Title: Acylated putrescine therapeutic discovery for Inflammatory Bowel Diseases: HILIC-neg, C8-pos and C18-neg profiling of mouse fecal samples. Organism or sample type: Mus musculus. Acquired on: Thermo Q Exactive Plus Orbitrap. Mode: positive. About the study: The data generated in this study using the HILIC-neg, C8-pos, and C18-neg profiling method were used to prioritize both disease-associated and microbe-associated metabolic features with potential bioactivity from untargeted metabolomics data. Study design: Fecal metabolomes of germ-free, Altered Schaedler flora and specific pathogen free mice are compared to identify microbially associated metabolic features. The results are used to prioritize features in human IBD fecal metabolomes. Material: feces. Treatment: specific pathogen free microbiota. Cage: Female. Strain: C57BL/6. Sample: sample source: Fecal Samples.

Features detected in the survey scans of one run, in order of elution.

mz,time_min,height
657.744,8.95,4.8e5
630.543,8.95,3.0e5
767.564,8.95,9.8e5
610.484,8.96,5.0e5
608.562,8.96,4.4e5
622.540,8.96,3.1e5
339.289,8.96,1.8e6
523.509,8.96,1.5e6
357.300,8.96,1.2e6
728.640,8.96,8.7e5
577.518,8.96,7.3e5
657.995,8.96,3.7e5
505.498,8.97,5.8e5
658.246,8.97,3.1e5
545.491,8.97,8.4e5
580.530,8.97,6.5e5
735.553,8.97,5.6e5
554.551,8.97,4.8e5
585.486,8.97,4.2e5
726.543,8.97,3.4e5
654.603,8.97,3.2e5
563.504,8.98,1.3e6
836.599,8.98,1.3e6
808.583,8.98,1.0e6
353.266,8.98,3.9e5
594.546,8.98,3.4e5
765.553,8.98,3.2e5
744.554,8.98,8.0e5
768.590,8.98,5.7e5
718.575,8.98,5.7e5
361.327,8.98,3.5e5
590.549,8.99,4.3e5
646.738,9.00,6.9e5
787.569,9.01,1.8e6
500.468,9.01,1.5e6
568.567,9.01,1.0e6
856.305,9.01,6.3e5
768.555,9.01,5.8e5
646.988,9.01,5.4e5
721.539,9.01,4.8e5
